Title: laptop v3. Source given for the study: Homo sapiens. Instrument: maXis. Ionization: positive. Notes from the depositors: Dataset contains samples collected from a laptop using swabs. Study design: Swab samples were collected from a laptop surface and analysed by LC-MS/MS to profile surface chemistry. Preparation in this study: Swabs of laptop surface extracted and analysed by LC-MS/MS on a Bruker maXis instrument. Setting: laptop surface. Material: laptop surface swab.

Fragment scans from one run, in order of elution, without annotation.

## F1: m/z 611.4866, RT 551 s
```
611.485=100
589.399=6
383.261=4
355.252=4
267.161=4
603.429=3
329.212=3
567.634=3
215.044=3
317.215=3
547.435=3
603.854=3
609.425=3
238.774=3
609.758=3
197.081=3
609.963=3
247.962=3
255.229=3
583.558=3
293.200=2
305.750=2
385.253=2
272.840=2
365.140=2
355.290=2
589.762=2
608.426=2
```

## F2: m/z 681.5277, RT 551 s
```
681.530=100
401.232=49
402.229=13
679.556=10
267.120=9
678.813=8
679.509=7
408.323=7
679.807=7
411.375=6
635.438=6
337.102=6
480.105=6
680.004=6
233.169=5
202.999=5
383.214=5
430.917=5
634.586=5
676.819=5
677.994=5
626.910=5
678.533=5
311.293=5
512.371=5
622.854=5
141.094=5
216.928=5
```

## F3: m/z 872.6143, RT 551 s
```
872.612=100
226.953=22
870.677=13
537.908=11
869.676=11
362.922=10
265.963=9
294.938=8
430.912=8
870.603=8
235.086=7
870.911=7
469.929=7
871.073=6
854.647=6
301.212=6
869.608=6
111.080=6
357.956=6
801.565=6
824.682=6
814.833=6
702.854=5
798.533=5
417.329=5
714.611=5
870.231=5
154.046=5
```

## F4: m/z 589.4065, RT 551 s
```
589.407=100
587.541=22
587.424=17
584.654=11
587.462=10
581.494=10
553.491=9
305.128=8
576.026=8
362.928=8
365.142=8
247.121=8
320.852=8
585.924=8
213.051=8
586.911=7
147.011=7
557.925=7
219.959=7
545.473=7
181.946=7
277.144=7
```

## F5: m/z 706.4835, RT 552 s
```
706.485=100
226.952=66
365.141=46
158.964=24
704.537=22
703.505=22
702.499=21
430.918=21
704.477=20
362.925=18
668.973=16
690.474=16
704.151=15
704.498=13
704.518=12
686.137=11
704.012=11
704.824=10
168.162=10
433.956=9
571.383=9
363.230=9
401.266=9
402.234=9
686.817=9
686.950=9
670.424=9
99.947=8
```

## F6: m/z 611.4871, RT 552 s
```
611.488=100
609.417=16
609.509=12
303.161=11
608.957=11
589.742=10
283.255=10
389.177=10
492.391=10
300.236=9
366.129=9
607.936=9
111.006=9
355.231=9
589.397=9
71.007=9
181.118=9
444.365=9
159.112=8
329.212=8
146.909=8
317.222=8
469.364=8
95.050=8
345.209=8
250.052=7
216.756=7
226.956=7
```

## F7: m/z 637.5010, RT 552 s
```
637.503=100
226.952=37
158.966=25
635.503=16
353.227=12
634.497=11
590.409=10
635.444=10
257.136=9
283.285=9
311.296=8
406.353=8
284.270=8
225.115=8
413.333=8
623.563=7
159.047=7
215.064=7
129.984=7
130.000=7
363.918=7
634.766=7
259.911=7
227.960=7
230.112=7
335.192=7
503.332=7
634.571=7
```

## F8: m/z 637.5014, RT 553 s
```
637.506=100
635.479=18
158.962=13
226.954=12
129.988=11
635.517=9
212.975=8
198.115=7
391.255=7
280.830=7
529.169=7
391.070=7
307.180=7
567.325=7
180.963=6
219.092=6
225.105=6
241.038=6
295.147=6
287.156=6
337.143=6
532.509=6
184.892=6
273.165=6
353.280=6
169.918=6
602.916=6
492.355=5
```

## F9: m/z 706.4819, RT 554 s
```
706.481=100
226.951=38
365.135=34
704.801=24
265.965=21
362.923=20
704.501=19
703.514=16
366.140=15
686.473=14
294.932=13
704.003=13
158.962=11
651.188=11
227.953=11
297.256=9
364.897=9
702.826=9
359.723=9
672.443=9
687.507=9
703.164=9
368.049=9
571.429=9
197.973=8
209.775=8
362.960=8
599.961=8
```

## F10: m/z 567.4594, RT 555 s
```
567.459=100
226.951=30
158.963=28
474.426=9
536.914=8
228.991=7
533.515=7
197.090=7
327.338=7
565.900=7
128.948=7
496.108=7
564.893=6
124.884=6
227.966=6
564.586=6
524.492=6
565.435=6
531.977=6
231.102=6
349.028=6
90.979=6
307.190=5
231.054=5
313.267=5
369.211=5
280.267=5
227.129=5
```

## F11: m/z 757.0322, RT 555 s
```
757.032=100
226.954=55
728.008=45
755.523=39
753.545=38
727.508=37
728.506=31
754.520=30
265.967=26
754.997=25
753.613=23
158.963=23
362.930=21
742.477=20
357.208=20
692.568=19
726.019=19
430.924=18
753.984=18
454.966=18
609.427=18
706.987=18
625.874=17
724.516=17
753.822=17
704.103=17
734.446=17
399.165=16
```

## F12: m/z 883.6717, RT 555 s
```
883.671=100
158.965=58
226.953=41
881.692=24
881.625=24
629.399=23
871.838=22
880.588=22
362.924=20
175.152=19
498.321=17
350.936=17
602.921=17
671.402=17
344.079=17
815.615=16
101.059=16
748.008=16
852.627=16
881.364=16
803.180=16
731.125=15
221.971=15
265.960=15
440.937=15
495.192=15
831.909=15
879.470=15
```

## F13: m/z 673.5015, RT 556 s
```
673.497=100
265.961=39
226.951=32
401.935=30
129.988=23
605.447=23
670.514=18
430.920=17
670.954=17
362.927=17
671.511=15
361.238=15
158.967=15
469.920=14
362.205=13
629.117=13
226.987=13
389.231=12
589.409=12
361.197=12
627.367=12
294.847=11
429.271=11
279.984=11
669.682=11
301.225=11
197.975=10
603.427=10
```

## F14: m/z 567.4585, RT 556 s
```
567.462=100
226.953=34
158.962=13
391.255=7
90.975=6
73.061=6
406.866=5
536.879=5
565.487=5
307.153=5
191.062=5
502.124=5
216.118=5
265.964=5
189.950=4
312.220=4
227.952=4
228.958=4
261.745=4
201.943=4
362.925=4
450.157=4
238.986=4
366.141=4
431.218=4
565.366=4
276.224=4
298.268=4
```

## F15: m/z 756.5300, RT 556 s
```
756.533=100
226.949=13
365.145=11
754.843=10
753.573=8
754.629=7
727.517=7
754.560=6
555.326=6
364.928=6
469.308=6
555.078=6
728.006=6
604.969=6
344.112=6
754.581=6
735.483=6
135.008=6
719.518=6
401.936=5
726.004=5
692.610=5
712.147=5
433.232=5
689.663=5
736.729=5
752.863=5
362.950=5
```

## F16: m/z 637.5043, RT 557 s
```
637.499=100
226.951=31
158.965=23
353.232=12
162.956=9
606.932=8
635.940=8
312.288=8
604.911=7
431.214=7
589.439=7
471.344=7
488.314=6
634.499=6
634.774=6
121.098=6
129.984=6
227.955=6
265.975=6
276.128=6
589.728=6
194.064=6
395.084=6
602.420=6
66.997=5
384.200=5
135.006=5
634.424=5
```

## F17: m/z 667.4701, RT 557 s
```
667.474=100
226.949=50
664.516=29
664.423=28
665.965=28
362.930=27
665.471=24
599.445=23
663.517=21
265.965=18
311.293=17
626.467=16
665.668=16
566.879=15
650.307=15
53.008=15
647.809=14
410.222=14
520.388=14
557.381=14
211.095=13
415.301=13
129.988=13
294.950=13
539.333=13
657.553=13
365.154=13
600.458=13
```

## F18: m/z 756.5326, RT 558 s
```
756.530=100
754.519=6
129.989=6
753.533=5
753.618=5
365.140=5
753.519=5
265.966=5
755.007=5
226.954=5
430.912=4
411.367=4
753.555=4
715.022=4
749.093=4
754.589=4
719.490=4
747.543=4
754.028=4
445.247=4
733.388=4
541.992=4
597.437=3
712.584=3
717.247=3
739.691=3
753.575=3
431.282=3
```

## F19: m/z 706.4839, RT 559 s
```
706.485=100
226.953=44
703.504=33
365.137=28
703.987=27
704.503=22
703.564=20
366.138=20
686.341=14
265.963=13
430.909=13
158.963=12
702.765=11
704.214=11
686.456=11
365.194=10
704.810=10
664.077=10
311.300=10
267.159=9
195.100=9
498.890=9
704.770=9
486.068=9
703.730=9
704.983=9
362.930=8
391.304=8
```

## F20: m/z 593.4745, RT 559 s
```
593.474=100
590.079=22
590.427=17
252.871=17
591.473=16
158.962=13
589.736=13
538.182=12
366.939=12
500.592=12
184.887=12
319.080=12
203.081=11
296.289=11
171.172=11
261.121=11
556.849=11
286.167=11
309.317=10
262.160=10
284.149=10
179.063=10
384.667=10
226.952=9
283.291=9
591.072=9
317.923=9
324.137=9
```

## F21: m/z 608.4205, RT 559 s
```
608.420=100
226.953=24
589.736=21
129.989=21
158.962=18
606.485=17
590.081=16
384.039=16
267.151=14
195.101=14
253.222=13
571.413=13
589.384=13
573.894=13
167.135=13
433.231=12
132.007=12
403.012=12
173.991=12
267.187=12
135.004=11
531.363=11
166.103=11
200.947=11
579.797=11
311.924=11
347.232=11
606.887=11
```

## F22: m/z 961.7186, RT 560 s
```
961.714=100
959.661=27
158.967=26
959.700=24
226.949=23
930.656=17
936.288=15
362.927=14
895.494=13
958.656=13
363.932=13
937.974=12
843.570=12
391.924=12
631.458=12
931.572=12
838.828=12
891.660=12
940.644=12
515.228=11
216.925=11
430.912=11
959.785=11
622.282=11
285.008=10
934.257=10
271.275=10
294.939=10
```

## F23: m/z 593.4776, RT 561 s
```
593.475=100
589.736=39
320.899=19
590.076=18
379.277=17
590.414=17
437.427=16
589.603=16
308.203=15
366.145=15
179.170=15
400.267=15
181.014=14
335.217=14
179.897=14
590.772=14
149.019=14
252.868=14
293.136=14
312.337=14
258.154=13
334.196=13
270.108=13
251.120=13
254.969=13
333.244=13
409.309=12
```

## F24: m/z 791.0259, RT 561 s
```
756.530=100
757.029=68
226.950=48
757.532=45
430.912=30
788.574=25
758.045=21
787.565=18
265.957=18
759.036=17
776.741=16
787.859=14
566.891=13
789.082=12
227.967=12
789.270=12
770.789=11
483.265=11
753.491=11
734.216=10
504.325=10
775.827=10
755.518=10
776.270=10
285.149=9
469.929=9
496.420=9
754.698=9
```

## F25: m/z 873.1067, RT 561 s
```
873.119=100
226.954=24
362.931=9
362.972=7
673.903=7
537.900=7
265.960=7
430.908=7
870.621=6
869.649=6
498.905=6
469.923=6
854.762=5
870.609=5
603.152=5
702.928=5
826.508=5
840.889=5
851.892=5
866.078=5
571.355=5
827.512=5
832.875=5
689.465=5
735.640=5
351.228=5
449.356=5
869.127=4
```

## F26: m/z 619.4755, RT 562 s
```
619.478=100
617.454=34
211.093=25
617.900=21
215.120=18
65.002=17
141.052=16
157.829=16
584.915=15
413.957=15
523.637=15
209.117=14
616.089=14
90.983=14
281.928=14
311.290=13
129.989=13
615.443=12
223.093=12
477.399=12
449.217=12
265.959=11
349.230=11
349.274=11
210.121=11
216.923=11
146.994=10
305.184=10
```

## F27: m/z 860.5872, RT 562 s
```
792.596=100
793.596=45
794.604=34
857.654=32
158.965=18
603.414=17
226.953=14
858.608=13
603.474=13
731.800=12
858.660=12
193.124=12
834.237=12
682.866=11
243.941=11
414.208=11
442.796=11
184.895=11
827.570=10
778.411=10
796.640=10
800.244=10
827.507=10
857.410=10
181.941=10
831.872=10
191.106=10
252.869=10
```

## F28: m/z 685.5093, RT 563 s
```
401.230=100
683.541=50
683.483=23
226.950=21
402.236=20
667.472=18
265.964=15
362.929=15
655.460=14
403.247=12
570.733=12
619.513=12
620.485=11
469.928=11
304.970=10
619.476=10
682.055=10
410.364=10
197.046=9
236.984=9
683.130=9
682.770=9
676.536=9
287.036=9
655.307=9
402.455=8
406.281=8
479.430=8
```

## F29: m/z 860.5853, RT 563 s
```
792.597=100
793.599=46
857.671=42
226.950=21
858.676=20
158.965=15
247.061=14
376.316=12
756.518=11
794.587=11
427.291=10
425.197=9
546.332=9
856.657=9
350.810=8
55.016=8
137.145=8
321.176=8
95.890=8
375.205=8
581.400=8
233.077=8
239.158=8
301.325=8
555.377=8
711.504=8
813.333=8
504.305=8
```

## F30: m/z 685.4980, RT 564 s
```
685.500=100
401.229=58
683.551=27
402.235=24
683.495=21
399.208=19
362.924=16
158.961=14
683.631=13
226.945=13
681.978=10
331.217=9
638.674=9
667.471=9
667.584=9
682.567=8
332.224=8
401.306=8
249.106=8
619.463=8
511.412=7
353.007=7
370.249=7
653.926=7
667.126=7
388.243=7
613.459=7
661.801=7
```
